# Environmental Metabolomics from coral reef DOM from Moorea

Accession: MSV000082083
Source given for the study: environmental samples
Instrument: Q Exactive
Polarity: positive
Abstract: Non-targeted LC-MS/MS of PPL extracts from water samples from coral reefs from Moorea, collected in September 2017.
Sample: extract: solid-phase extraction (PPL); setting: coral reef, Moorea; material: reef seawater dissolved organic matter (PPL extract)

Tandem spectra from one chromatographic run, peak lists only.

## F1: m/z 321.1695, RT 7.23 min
95.086 16
107.086 23
121.101 16
123.080 18
133.101 16
145.101 18
157.101 16
159.080 15
159.117 19
171.117 19
173.096 22
173.133 18
187.112 15
201.128 19
243.138 24
257.154 30
261.148 21
275.164 28
285.148 24
303.159 63
303.195 18
321.169 100

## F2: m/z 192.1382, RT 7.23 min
83.086 1
100.076 1
109.052 1
110.060 1
119.049 22
122.060 3
133.065 1
136.076 3
147.117 1
150.091 1
174.092 1
192.138 100

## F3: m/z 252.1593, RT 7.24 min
75.044 4
121.065 4
149.060 100
178.123 3
179.070 23
192.140 3
220.133 95
235.132 5

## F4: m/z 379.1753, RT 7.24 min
121.101 26
133.101 23
145.101 26
157.101 25
171.117 25
213.128 27
255.138 29
269.153 23
287.164 23
297.149 23
301.143 31
315.159 40
319.274 60
333.169 27
343.157 24
343.190 25
344.157 25
347.150 25
361.165 58
361.203 26
362.167 26
379.173 100

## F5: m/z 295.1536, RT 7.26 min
95.086 42
97.065 42
107.086 68
109.065 48
119.086 56
121.101 44
123.080 44
133.101 45
145.101 50
149.097 44
157.101 46
171.117 43
175.112 52
189.127 62
203.106 46
217.122 65
231.138 61
235.132 59
249.148 64
263.126 45
277.143 76
295.153 100

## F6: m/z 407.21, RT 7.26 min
95.086 29
105.070 27
107.086 30
109.065 33
119.086 37
121.101 32
157.101 34
171.117 27
173.096 27
185.133 27
213.127 28
255.139 28
269.154 29
283.169 32
293.118 36
297.149 29
329.137 27
343.190 33
371.185 33
389.150 30
389.202 36
407.215 100

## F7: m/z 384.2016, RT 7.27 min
99.044 13
109.065 9
119.085 9
161.096 9
224.128 100
229.123 10
243.138 9
252.124 21
271.133 11
275.128 10
289.143 15
303.159 19
307.154 13
313.180 12
317.138 14
321.170 22
331.153 17
331.191 19
335.149 24
349.164 37
349.202 19
367.175 29

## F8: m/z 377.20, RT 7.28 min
105.070 19
107.086 19
109.065 25
119.085 22
145.101 23
157.101 25
159.117 21
171.117 21
173.096 19
197.133 23
267.138 20
299.164 25
313.143 21
313.180 26
327.159 20
331.157 22
331.187 23
341.175 29
345.170 19
359.148 20
359.185 50
377.195 100

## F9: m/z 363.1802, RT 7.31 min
81.070 18
107.085 15
109.065 17
133.101 16
157.101 21
171.117 20
173.096 18
185.132 15
197.133 17
217.122 16
225.128 18
243.139 20
257.153 20
271.169 23
285.148 20
299.164 27
303.159 18
317.175 29
327.158 29
331.155 17
345.169 55
363.179 100

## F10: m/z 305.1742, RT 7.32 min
93.070 19
105.070 19
107.085 19
119.086 20
143.086 18
145.101 28
157.101 27
159.117 25
161.096 20
171.117 23
185.096 20
185.132 20
199.112 22
227.144 22
241.159 23
245.117 19
245.154 28
259.169 33
269.154 25
287.128 18
287.164 54
305.174 100

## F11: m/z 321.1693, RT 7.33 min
105.070 20
107.086 27
109.065 19
119.086 24
133.101 18
145.101 23
159.117 24
161.096 18
171.117 19
173.096 21
187.112 23
201.127 24
215.143 25
229.122 18
243.138 27
257.154 38
261.149 26
275.164 31
285.148 29
303.159 59
303.195 18
321.169 100

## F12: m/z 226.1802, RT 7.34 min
79.054 7
81.070 31
83.086 28
93.070 13
95.085 27
97.065 8
97.101 19
100.076 7
107.085 22
110.096 6
111.080 9
114.091 6
121.101 20
124.112 9
138.128 7
163.148 40
173.132 10
180.174 84
181.158 13
198.185 10
208.169 9
226.180 100

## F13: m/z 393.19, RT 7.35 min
95.085 18
107.086 17
109.065 17
119.085 15
123.080 14
133.101 19
135.081 15
145.101 15
161.096 17
171.116 16
175.112 16
185.133 16
255.138 18
269.153 24
311.164 19
315.159 16
329.174 20
343.154 16
347.185 15
357.169 25
375.178 32
393.189 100

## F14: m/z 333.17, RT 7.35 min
95.086 17
107.085 24
119.085 22
121.101 18
145.101 21
157.101 21
159.117 18
171.117 18
173.096 18
185.132 18
187.112 18
227.143 25
241.159 18
255.137 21
269.154 29
273.149 18
287.164 25
297.148 20
297.184 17
315.159 46
315.195 25
333.169 100

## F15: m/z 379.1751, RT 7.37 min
93.070 27
107.085 39
109.065 26
119.085 27
123.080 26
135.080 27
145.101 26
157.101 31
159.117 26
171.117 30
185.132 26
255.138 30
283.132 27
297.149 28
301.144 26
315.158 44
343.153 27
343.191 36
361.164 57
361.202 36
362.164 29
379.173 100

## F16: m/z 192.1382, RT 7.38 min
91.054 3
100.076 15
119.049 75
192.138 100

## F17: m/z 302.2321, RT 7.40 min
81.070 24
83.086 22
93.070 9
95.086 49
97.101 19
99.044 17
107.086 9
109.101 36
111.080 9
119.086 14
121.101 9
133.101 17
135.117 9
147.117 12
175.148 57
177.163 9
193.159 40
210.185 65
211.169 18
212.200 11
228.196 100
285.205 47

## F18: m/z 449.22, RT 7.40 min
93.070 88
95.049 64
95.086 84
105.070 83
107.085 82
109.065 74
109.101 69
121.065 64
121.101 98
133.101 71
135.080 69
145.101 69
157.101 73
159.117 70
185.096 65
187.111 73
189.091 66
197.132 62
367.190 68
413.195 82
417.151 80
431.206 100

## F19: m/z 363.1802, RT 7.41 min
107.086 14
109.065 13
119.085 15
133.101 12
135.080 13
143.085 12
145.101 14
171.117 14
187.112 13
239.143 15
243.138 14
257.153 15
271.169 18
281.153 14
285.148 19
299.164 32
303.159 13
317.174 23
327.159 21
345.169 46
345.207 12
363.179 100

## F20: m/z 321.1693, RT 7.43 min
81.070 17
107.085 25
109.065 16
119.086 18
121.101 19
145.101 18
159.117 24
171.117 18
173.097 17
187.112 17
201.128 18
215.142 23
221.153 20
229.122 19
243.138 28
257.153 30
261.149 22
275.164 24
285.148 22
303.159 51
303.195 20
321.169 100

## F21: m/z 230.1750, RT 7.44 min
79.054 3
81.070 4
83.086 3
93.070 5
95.086 4
97.065 7
107.086 6
109.101 3
111.080 2
111.117 3
121.101 3
135.117 32
145.101 3
152.143 16
153.127 22
163.112 8
170.154 7
180.138 4
181.122 2
198.149 100
199.133 3
211.993 5

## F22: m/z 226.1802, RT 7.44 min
81.070 1
83.086 2
84.960 2
95.086 2
105.033 3
106.037 4
110.097 4
137.132 1
138.091 4
143.997 1
149.060 5
150.063 13
162.007 2
165.128 1
180.175 15
198.185 3
208.170 52
226.180 100

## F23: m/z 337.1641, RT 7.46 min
97.028 38
107.086 21
119.086 20
123.080 21
145.101 19
151.075 49
171.117 21
175.112 21
189.127 27
207.138 21
217.122 25
231.137 20
235.133 100
259.132 21
263.164 23
273.148 23
291.159 18
305.174 19
319.153 29
319.190 25
319.228 25
337.163 60

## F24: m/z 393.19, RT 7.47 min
93.070 22
95.086 25
109.065 24
109.101 24
119.086 26
121.065 25
123.081 24
145.101 23
157.101 23
171.117 23
255.138 24
269.153 22
283.169 24
297.148 31
311.164 26
315.158 27
329.175 27
333.169 23
357.169 32
361.165 26
375.178 34
393.189 100

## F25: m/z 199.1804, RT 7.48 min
83.086 11
100.076 84
117.102 6
199.180 100

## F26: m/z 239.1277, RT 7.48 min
91.054 2
95.049 3
95.086 3
105.034 99
107.086 4
109.065 2
109.101 2
119.086 3
121.101 3
123.044 4
123.081 3
133.101 4
151.076 3
151.112 3
161.096 5
163.075 100
165.091 3
179.107 6
207.102 5
221.117 3
221.153 4
239.125 3

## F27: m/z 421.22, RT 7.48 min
93.070 39
95.086 40
105.070 36
107.086 39
109.065 31
109.101 30
119.086 45
121.101 37
123.080 33
133.101 34
135.080 31
145.102 37
149.096 30
157.101 30
297.149 32
315.159 40
357.207 35
385.202 40
389.158 34
403.173 32
403.217 48
421.225 100

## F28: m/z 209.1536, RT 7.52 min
93.070 19
95.086 5
107.086 18
109.101 5
121.065 8
121.101 16
131.085 6
133.102 4
135.080 9
137.096 7
149.042 8
149.096 20
149.132 17
163.058 11
165.091 9
176.065 5
177.091 5
177.128 4
180.114 7
181.159 14
191.143 7
209.153 100

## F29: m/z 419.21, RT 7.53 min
81.070 18
95.049 17
95.086 19
105.070 14
107.085 19
109.065 22
119.086 19
121.101 15
131.086 17
133.101 18
145.101 21
157.101 15
159.117 14
173.096 15
173.133 19
233.154 22
355.192 22
373.201 15
383.185 15
387.178 15
401.196 28
419.206 100

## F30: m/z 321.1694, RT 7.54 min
95.085 16
107.086 19
109.065 16
119.086 17
121.101 20
123.080 15
133.101 16
135.080 15
157.101 16
159.117 20
171.117 17
201.127 15
215.143 16
229.123 15
243.138 23
257.153 29
261.148 18
275.164 30
285.148 25
303.158 56
303.195 18
321.168 100

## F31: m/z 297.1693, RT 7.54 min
79.054 53
97.065 51
107.085 66
119.085 71
121.101 65
123.080 60
133.101 88
141.055 57
159.080 59
159.117 53
161.132 76
165.091 60
173.133 72
191.107 51
201.127 69
205.123 68
219.138 88
233.153 54
237.148 51
247.133 62
279.159 100
297.169 99

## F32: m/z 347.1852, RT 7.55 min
105.070 15
107.086 15
121.101 16
133.101 15
143.086 14
145.101 16
157.102 17
171.117 19
173.096 16
199.112 17
203.107 14
209.133 16
241.122 14
255.138 15
269.153 19
283.169 21
287.164 16
301.179 19
311.164 19
329.137 15
329.175 47
347.185 100

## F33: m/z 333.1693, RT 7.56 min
81.070 18
93.070 18
107.085 25
109.101 20
121.101 20
131.086 18
133.101 21
145.101 22
157.101 29
159.117 19
171.117 23
199.111 19
213.128 21
227.142 22
255.139 21
269.154 30
273.149 19
283.106 24
287.164 30
315.158 43
315.196 31
333.168 100

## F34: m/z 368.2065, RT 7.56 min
107.086 12
159.117 9
213.127 9
227.143 12
245.154 22
255.138 10
259.168 16
263.164 13
273.148 21
287.164 37
291.159 13
301.143 10
305.174 31
309.170 19
315.159 27
315.195 11
319.154 19
333.169 63
333.206 13
351.144 11
351.180 100
368.208 19

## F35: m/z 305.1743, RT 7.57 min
105.070 12
109.065 13
119.086 13
123.080 13
133.101 14
157.101 17
159.117 17
161.096 14
171.117 16
173.132 14
185.133 15
199.112 13
199.148 15
201.127 12
203.107 14
227.143 14
241.159 15
245.154 22
259.169 23
269.154 17
287.164 45
305.174 100

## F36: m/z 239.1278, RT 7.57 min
83.049 6
93.070 3
105.034 100
105.070 3
107.086 4
109.101 5
117.091 5
119.086 4
123.080 5
133.101 6
137.096 3
151.112 4
161.096 4
163.075 92
175.112 3
179.107 14
193.122 5
197.117 13
207.102 4
221.117 5
221.153 6
239.128 15

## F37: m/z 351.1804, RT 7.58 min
93.070 33
107.085 47
109.065 33
119.086 38
121.101 36
133.101 38
145.101 48
159.117 33
171.117 34
191.106 31
213.128 33
245.154 42
255.138 34
273.149 41
287.164 51
301.143 32
305.174 44
315.158 41
315.195 34
333.169 62
333.206 37
351.179 100

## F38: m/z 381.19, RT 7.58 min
81.070 42
93.070 49
95.049 41
95.086 43
105.070 44
107.086 49
109.065 56
119.086 59
121.101 43
131.085 41
133.101 45
135.080 46
159.117 56
173.133 41
243.137 42
257.153 44
285.148 60
303.159 58
317.174 62
363.179 64
364.183 74
381.185 100

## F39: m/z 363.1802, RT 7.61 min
107.086 22
109.065 19
135.080 19
145.101 20
157.101 24
171.117 21
173.096 18
197.132 18
229.123 18
243.138 24
253.158 17
257.153 24
271.168 21
285.149 26
299.164 31
303.159 20
317.174 37
327.159 32
345.169 53
345.207 19
346.172 19
363.179 100

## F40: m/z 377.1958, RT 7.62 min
81.070 17
95.085 20
105.070 16
119.086 21
135.080 16
145.101 17
157.101 16
161.096 15
173.095 19
229.122 15
253.159 17
271.133 16
285.148 15
285.184 16
299.164 23
313.179 17
331.190 15
341.175 21
345.170 19
359.147 16
359.186 42
377.194 100

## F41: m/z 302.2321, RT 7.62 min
81.070 23
83.086 26
95.086 57
97.065 16
97.101 21
99.044 11
107.086 10
109.101 41
111.080 10
119.085 14
121.101 10
133.101 18
147.117 11
151.148 10
175.148 67
177.164 9
193.159 43
210.185 67
211.169 20
212.201 12
228.196 100
285.206 49

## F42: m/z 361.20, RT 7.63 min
81.070 20
95.086 22
105.070 17
107.085 18
119.086 22
133.101 20
145.101 24
157.101 26
171.117 22
173.096 18
209.133 17
255.137 18
269.154 21
283.168 19
297.148 20
297.185 20
315.159 26
315.197 19
325.179 20
343.153 41
343.191 43
361.201 100

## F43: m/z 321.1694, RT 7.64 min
107.085 2
119.086 3
121.101 2
133.101 2
135.080 2
145.101 2
159.117 2
173.096 2
201.127 2
217.050 100
234.193 3
243.139 4
257.154 3
261.149 2
275.164 3
285.149 3
285.185 2
289.107 48
289.140 4
303.159 6
303.195 3
321.168 25

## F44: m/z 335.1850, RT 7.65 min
93.070 25
95.085 25
107.086 25
119.086 34
121.101 22
133.101 31
145.101 28
159.117 29
171.117 26
173.133 24
187.112 27
243.137 23
257.154 32
271.169 33
289.179 31
299.127 28
299.164 32
303.159 26
317.138 27
317.175 72
317.212 31
335.185 100

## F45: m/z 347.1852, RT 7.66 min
95.086 16
105.070 15
107.086 16
119.085 20
133.101 17
157.101 17
159.117 17
171.117 16
197.133 15
227.143 15
228.195 15
241.122 18
241.158 15
255.138 16
269.154 21
283.169 29
287.164 17
301.179 23
311.164 22
315.119 17
329.175 50
347.184 100

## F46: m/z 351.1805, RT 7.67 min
95.085 25
107.086 32
109.101 26
119.085 25
123.081 25
133.101 27
145.101 26
157.101 27
171.117 27
185.132 27
189.127 44
227.143 25
231.138 28
255.138 26
273.149 27
287.164 47
305.174 28
315.159 28
319.154 24
333.169 56
333.206 31
351.179 100

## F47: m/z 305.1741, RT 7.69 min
81.070 18
119.085 24
135.080 18
143.086 19
145.101 24
157.101 21
159.117 23
161.096 19
171.117 26
185.133 21
187.112 18
189.127 31
199.112 18
213.127 19
215.127 62
227.143 28
241.159 20
245.153 29
259.169 34
269.154 24
287.164 69
305.174 100

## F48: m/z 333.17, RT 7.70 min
81.070 14
93.070 13
107.085 21
119.085 18
121.101 15
145.101 15
157.101 19
159.117 16
171.117 22
185.132 15
199.112 16
213.128 18
227.144 15
255.137 16
269.153 23
273.148 18
287.164 26
297.148 13
301.143 13
315.158 34
315.195 27
333.168 100

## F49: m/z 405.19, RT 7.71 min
81.070 12
93.070 13
95.085 12
105.070 12
107.086 17
109.065 13
119.085 16
121.101 11
133.101 14
147.081 11
157.101 15
159.117 15
211.112 11
281.154 12
295.169 12
299.164 11
341.174 13
359.186 11
369.169 11
387.174 21
387.216 12
405.188 100

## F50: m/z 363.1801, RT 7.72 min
107.086 21
109.065 16
119.085 17
121.101 17
123.081 18
133.101 16
145.101 20
157.101 22
159.117 18
171.116 18
239.144 15
257.154 17
271.169 20
281.153 19
285.148 27
299.164 26
317.175 25
327.158 21
327.196 15
345.169 56
345.207 16
363.179 100

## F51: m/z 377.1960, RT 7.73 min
81.070 59
107.086 17
119.086 21
121.101 17
123.080 16
133.101 22
145.101 17
157.101 19
161.096 19
169.101 16
171.117 20
175.112 19
271.169 17
285.148 17
299.164 22
313.180 21
317.175 16
331.190 22
341.175 24
345.169 26
359.186 41
377.195 100

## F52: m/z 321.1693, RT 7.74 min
95.086 19
105.070 19
107.086 19
119.085 19
133.101 19
135.080 19
145.101 24
157.101 19
159.117 23
173.133 23
175.112 19
201.127 25
215.143 19
243.138 31
257.153 34
261.148 26
275.164 36
285.148 24
285.184 20
303.159 52
303.195 25
321.169 100

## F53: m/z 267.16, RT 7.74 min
81.070 15
93.070 18
95.085 17
97.065 28
107.086 20
119.086 16
123.080 18
133.101 17
147.117 15
151.075 21
151.112 19
161.096 15
175.112 18
189.127 34
193.122 37
207.138 100
217.123 54
221.153 14
231.138 16
235.133 79
249.149 39
267.159 98

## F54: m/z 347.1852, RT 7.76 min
93.070 16
95.086 15
105.070 15
107.086 17
119.086 17
145.101 16
157.101 15
159.117 14
173.096 15
199.112 15
209.133 16
241.122 16
241.158 15
255.136 15
255.175 14
269.154 19
283.169 26
287.164 16
301.180 27
311.164 23
329.175 47
347.185 100

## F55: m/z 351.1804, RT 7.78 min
107.085 30
119.086 33
121.101 29
133.101 28
135.081 29
145.101 36
157.101 36
159.117 31
161.096 29
173.133 27
255.137 27
259.169 31
273.148 45
287.164 59
291.159 38
305.174 28
315.158 32
315.195 37
319.153 28
333.169 60
333.206 37
351.178 100

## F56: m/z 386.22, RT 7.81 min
103.039 4
119.049 4
120.053 6
164.107 10
192.138 8
193.142 17
194.145 15
195.147 6
206.154 62
224.165 100
294.170 12

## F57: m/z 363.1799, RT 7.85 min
95.085 17
105.070 17
107.086 21
119.086 16
121.101 15
123.080 15
145.101 19
157.101 17
171.117 17
187.112 18
197.133 16
257.154 19
267.137 16
271.168 19
285.149 23
299.164 31
303.158 15
317.175 19
327.159 19
345.169 42
345.207 21
363.178 100

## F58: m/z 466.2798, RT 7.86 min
84.043 6
102.053 13
102.061 2
119.083 3
124.074 8
125.058 3
128.068 2
142.084 8
222.149 4
234.149 11
413.192 2
430.260 2
431.202 3
448.270 100
466.280 71

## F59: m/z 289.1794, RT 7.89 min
95.049 22
109.065 47
109.101 31
119.086 23
133.101 20
145.101 20
151.075 83
157.101 21
159.117 19
171.117 20
173.096 19
183.117 20
185.133 17
187.111 19
197.132 18
201.127 19
229.121 23
231.138 16
243.138 20
271.133 25
271.169 35
289.179 100

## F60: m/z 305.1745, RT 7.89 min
81.070 17
93.070 17
95.085 19
105.070 18
107.086 24
109.101 17
119.086 18
121.101 25
133.101 20
145.101 21
157.101 29
159.117 24
161.096 19
171.117 26
199.112 19
227.143 21
245.116 17
245.154 24
259.169 48
269.154 18
287.164 50
305.175 100

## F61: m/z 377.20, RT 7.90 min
95.086 15
105.070 14
107.086 15
109.065 18
119.085 16
121.065 14
133.101 16
135.080 18
145.102 19
157.101 22
171.117 16
173.096 14
175.112 14
271.169 14
285.185 15
299.164 21
313.180 24
331.190 19
341.175 23
345.170 18
359.186 34
377.195 100

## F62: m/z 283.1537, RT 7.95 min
81.070 7
83.086 19
85.029 18
95.086 6
107.086 44
121.101 10
125.096 100
139.075 16
139.112 10
141.055 25
145.101 17
149.060 29
159.117 6
163.112 7
165.091 10
181.122 43
187.112 16
191.107 11
205.122 31
223.133 78
233.117 7
251.128 8

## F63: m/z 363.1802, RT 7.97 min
93.070 17
107.085 18
119.086 20
121.101 15
131.085 15
133.101 17
135.080 16
145.101 18
157.101 16
185.132 16
239.144 15
243.138 15
257.153 19
271.169 22
285.148 21
299.164 25
303.159 21
317.175 18
327.160 18
331.153 20
345.169 43
363.178 100
